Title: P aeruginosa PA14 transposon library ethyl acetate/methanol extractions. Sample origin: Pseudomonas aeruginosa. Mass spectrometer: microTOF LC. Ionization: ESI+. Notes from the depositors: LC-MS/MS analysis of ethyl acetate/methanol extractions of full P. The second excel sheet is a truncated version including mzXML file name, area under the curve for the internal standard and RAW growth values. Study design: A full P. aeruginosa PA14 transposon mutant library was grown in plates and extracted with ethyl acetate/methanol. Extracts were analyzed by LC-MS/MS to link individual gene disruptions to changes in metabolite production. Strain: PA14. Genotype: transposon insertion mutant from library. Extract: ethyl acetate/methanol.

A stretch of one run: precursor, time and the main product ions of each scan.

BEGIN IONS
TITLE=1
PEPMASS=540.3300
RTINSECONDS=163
70.0675 15
141.1054 20
155.1192 42
167.1181 16
195.1073 15
200.1432 94
211.1472 24
215.1386 100
216.1437 25
288.1646 21
308.1987 29
312.1981 20
345.2008 17
391.2214 22
409.2414 19
426.2671 18
465.2607 15
537.3066 17
END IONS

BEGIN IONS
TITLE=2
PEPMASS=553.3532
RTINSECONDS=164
126.0524 4
155.1202 5
183.1179 8
195.1110 5
197.1311 3
200.1423 28
201.1324 5
211.1405 6
228.1375 9
229.1564 79
230.1525 9
263.1364 5
284.1345 4
325.1935 4
326.2088 100
327.2119 15
360.1897 6
437.7349 4
END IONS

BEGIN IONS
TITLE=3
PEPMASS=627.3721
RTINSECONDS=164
70.0641 5
127.0901 6
155.0852 17
183.1517 5
215.1401 6
217.1352 20
229.1574 100
230.1547 9
245.1298 17
252.1301 7
268.1588 7
286.1784 31
287.1792 5
337.2227 7
365.2151 7
383.2301 96
384.2311 22
530.2924 10
END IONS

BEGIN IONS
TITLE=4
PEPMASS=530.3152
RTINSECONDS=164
120.0817 4
127.0865 11
155.0836 41
156.0872 4
217.1312 11
226.1247 5
229.1560 100
230.1641 10
245.1205 5
284.1397 5
285.1446 4
286.1765 5
302.1466 7
337.2170 7
339.1028 4
340.1483 4
382.2135 4
383.2236 4
END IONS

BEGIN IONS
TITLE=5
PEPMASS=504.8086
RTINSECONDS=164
86.0936 15
136.0766 15
155.0820 35
181.0954 19
197.1294 48
198.1313 43
213.0860 22
214.1449 24
215.1419 35
216.1434 24
226.1210 78
230.1166 100
325.1858 23
339.2057 15
372.1864 21
438.2723 21
468.2408 35
469.2501 16
END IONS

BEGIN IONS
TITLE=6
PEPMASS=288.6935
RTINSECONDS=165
70.0660 13
83.0626 6
86.0983 9
93.0461 3
95.0652 5
110.0740 100
111.0751 5
116.0732 14
136.0868 2
138.0705 2
161.1112 2
178.1348 54
179.1375 6
206.1320 4
223.1576 41
224.1593 8
234.1230 4
251.1505 14
END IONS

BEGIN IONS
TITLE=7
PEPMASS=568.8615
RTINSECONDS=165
115.0873 5
129.1004 5
183.1475 11
197.1327 6
198.1285 6
213.0872 21
215.1445 7
226.1198 41
227.1210 9
230.1149 100
231.1138 10
243.1348 11
339.2046 28
340.2032 5
440.2472 8
451.2172 6
468.2447 28
469.2420 12
END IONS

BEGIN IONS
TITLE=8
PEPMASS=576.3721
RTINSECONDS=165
110.0725 23
116.0757 9
138.0673 6
178.1348 27
179.1413 6
183.1512 59
184.1533 6
206.1281 6
211.1454 99
223.1571 100
224.1628 8
229.1551 22
251.1514 86
252.1523 11
326.2099 47
327.2088 7
439.2915 7
461.2861 9
END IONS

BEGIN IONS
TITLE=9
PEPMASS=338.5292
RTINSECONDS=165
70.0695 40
93.0473 18
104.0485 14
110.0732 100
130.0873 21
147.1136 39
155.0961 25
166.0633 31
168.0983 20
182.1136 14
222.0955 16
226.1510 22
233.1469 21
239.1162 35
244.1707 30
266.1557 15
300.7665 15
315.1502 15
END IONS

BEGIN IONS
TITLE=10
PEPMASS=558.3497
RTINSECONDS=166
70.0684 4
171.1510 5
195.1127 5
199.1463 4
213.1238 5
263.1402 91
264.1424 11
360.1919 100
361.1954 18
362.1988 3
END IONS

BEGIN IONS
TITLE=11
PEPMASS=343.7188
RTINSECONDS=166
70.0672 29
110.0770 11
112.0873 24
115.0841 12
154.0992 19
155.0815 32
157.1111 26
169.1098 62
186.1344 23
197.1094 26
214.1297 100
215.1329 21
217.1360 23
229.1525 19
251.1582 15
269.1554 11
294.1569 13
311.1868 20
END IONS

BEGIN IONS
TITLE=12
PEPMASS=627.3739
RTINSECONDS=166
127.0886 9
155.0836 23
156.0880 6
217.1341 21
229.1564 79
230.1577 11
245.1292 22
246.1327 3
252.1340 7
270.1491 7
286.1757 33
287.1803 11
337.2211 5
365.2257 6
383.2290 100
384.2319 16
399.1995 7
530.2989 10
END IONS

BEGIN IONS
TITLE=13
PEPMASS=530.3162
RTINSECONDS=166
70.0674 4
120.0800 5
127.0913 12
138.1245 3
155.0829 26
183.1505 8
184.1457 3
217.1354 3
229.1563 100
230.1616 6
245.1305 5
284.1410 7
285.1468 3
286.1685 3
302.1443 9
304.8371 3
383.2317 3
419.1795 3
END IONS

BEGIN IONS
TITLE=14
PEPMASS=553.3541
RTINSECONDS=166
110.0732 15
123.0605 8
145.0714 8
178.1358 11
200.1428 29
201.1321 13
211.1418 10
213.1268 13
215.1380 11
228.1265 9
229.1575 82
244.1424 7
252.1402 8
326.2061 100
327.2101 18
337.2268 11
360.1920 7
394.2318 7
END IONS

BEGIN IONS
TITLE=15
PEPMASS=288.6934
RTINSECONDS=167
70.0682 9
83.0615 5
86.0983 3
95.0625 7
110.0737 100
111.0770 5
116.0728 11
178.1354 49
179.1372 6
193.1347 2
206.1338 5
223.1573 43
224.1608 6
234.1270 3
251.1511 12
274.2015 2
END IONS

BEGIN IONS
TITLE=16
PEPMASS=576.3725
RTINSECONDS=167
110.0737 23
116.0689 9
138.0647 6
178.1364 17
183.1501 65
184.1527 5
211.1454 74
212.1453 6
223.1564 100
224.1589 12
229.1540 13
251.1523 83
252.1572 8
319.2072 6
326.2090 37
433.2962 4
439.2838 6
461.2888 12
END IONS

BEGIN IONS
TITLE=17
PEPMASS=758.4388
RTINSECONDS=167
199.1084 10
217.1351 14
218.1383 3
227.1041 21
229.1200 5
245.1296 11
247.1299 4
268.1669 7
326.1722 3
344.1831 100
345.1852 13
346.1839 2
387.2349 3
415.2320 4
471.2217 3
491.2467 3
588.3015 21
589.3000 5
END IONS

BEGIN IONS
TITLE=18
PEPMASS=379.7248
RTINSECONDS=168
120.0827 28
141.1070 28
143.1183 24
169.1076 26
171.1143 30
183.1159 27
197.1259 19
199.1087 67
217.1333 100
218.1340 23
227.1054 59
228.1028 24
229.1192 22
245.1268 55
246.1351 18
268.1637 33
270.1501 18
288.1671 24
END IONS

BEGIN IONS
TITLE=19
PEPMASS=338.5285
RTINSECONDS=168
82.0672 19
84.0830 64
110.0730 100
111.0787 15
120.0834 18
130.0874 20
147.1124 29
160.1135 15
166.0765 20
187.1283 16
211.1115 16
213.1004 14
217.1328 24
233.1472 16
244.1679 33
266.1568 25
288.1455 15
313.1883 20
END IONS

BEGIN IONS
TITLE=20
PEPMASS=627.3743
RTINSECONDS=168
155.0841 26
183.1506 7
217.1346 18
229.1570 95
230.1579 6
245.1299 13
246.1334 5
252.1346 6
270.1488 5
286.1754 45
287.1848 12
337.2227 12
365.2163 6
383.2306 100
384.2347 33
385.2334 7
399.1991 6
530.2926 5
END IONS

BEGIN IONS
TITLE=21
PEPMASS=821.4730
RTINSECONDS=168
155.0831 10
169.1333 45
215.1409 100
216.1422 15
229.1557 11
272.1610 47
273.1642 16
310.2115 10
338.1370 38
367.2319 24
385.2446 29
409.2075 48
410.2114 10
437.2013 61
438.2142 18
550.2902 20
607.3129 10
608.3063 10
END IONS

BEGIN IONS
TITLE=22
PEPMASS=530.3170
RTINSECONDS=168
70.0675 6
120.0839 6
121.0888 3
127.0883 19
155.0843 32
169.1331 3
183.1539 5
184.1477 3
211.1421 3
217.1353 4
229.1561 100
230.1562 11
245.1305 4
274.1552 3
275.1493 3
284.1408 9
302.1447 4
376.2238 4
END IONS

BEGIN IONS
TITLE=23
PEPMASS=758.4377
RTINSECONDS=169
171.1125 3
199.1100 14
217.1349 15
227.1042 29
228.1081 3
229.1218 7
245.1310 12
246.1308 3
247.1343 4
268.1686 9
326.1731 3
344.1830 100
345.1852 16
387.2390 5
415.2310 3
491.2502 5
588.3033 20
589.3102 5
END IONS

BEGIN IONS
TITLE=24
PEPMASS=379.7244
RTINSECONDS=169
70.0675 17
72.0818 11
118.0916 13
120.0839 16
141.0994 10
143.1204 19
169.0970 31
171.1082 12
183.1161 13
194.1217 12
199.1117 52
217.1348 100
218.1428 12
227.1085 19
229.1133 18
245.1323 33
268.1709 14
326.1667 16
END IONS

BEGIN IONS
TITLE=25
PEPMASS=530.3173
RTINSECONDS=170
120.0829 5
127.0898 14
155.0834 32
183.1532 2
217.1339 4
229.1572 100
230.1574 9
245.1303 3
256.1419 2
274.1601 3
284.1405 6
302.1499 8
376.2203 2
399.1970 2
END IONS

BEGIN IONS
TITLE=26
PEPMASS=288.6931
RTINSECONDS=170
70.0682 5
83.0617 3
86.0961 4
95.0634 6
110.0739 100
111.0762 6
112.0818 3
116.0737 15
123.0535 3
161.1051 5
165.1366 3
178.1347 74
179.1383 5
206.1256 10
223.1565 59
224.1595 7
233.1400 3
251.1525 16
END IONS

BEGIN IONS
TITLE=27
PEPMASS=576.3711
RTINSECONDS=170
70.0710 7
110.0726 54
116.0727 25
178.1340 15
183.1503 79
184.1562 8
206.1292 7
211.1452 100
212.1489 9
223.1585 99
224.1557 15
229.1569 37
251.1517 86
252.1522 11
324.2204 8
326.2112 52
327.2103 7
461.2891 10
END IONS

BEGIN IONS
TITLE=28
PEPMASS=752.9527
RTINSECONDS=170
70.0667 9
211.1428 14
215.1412 100
226.1208 39
229.1543 28
233.1270 12
263.1448 18
316.1901 10
340.1652 59
344.1828 40
422.2426 12
424.2455 9
453.2445 24
540.2751 12
620.3366 12
638.3560 12
653.3635 11
654.3702 11
END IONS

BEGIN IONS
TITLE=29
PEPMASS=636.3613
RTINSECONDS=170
116.0746 9
120.0838 13
136.0743 20
155.0839 7
183.1426 6
229.1594 6
233.1328 100
234.1364 17
245.1257 7
252.1373 8
261.1285 98
262.1264 13
279.1413 20
337.2331 6
358.2189 6
365.2211 7
374.2075 7
376.1881 46
END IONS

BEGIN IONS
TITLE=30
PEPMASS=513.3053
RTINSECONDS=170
70.0695 19
120.0828 17
171.1486 21
183.1444 20
197.1341 15
209.0909 35
217.1393 58
227.1049 25
229.1094 17
245.1192 100
246.1169 17
295.7033 15
342.1833 44
358.2113 17
375.2357 15
427.2813 16
455.2632 26
456.2621 14
END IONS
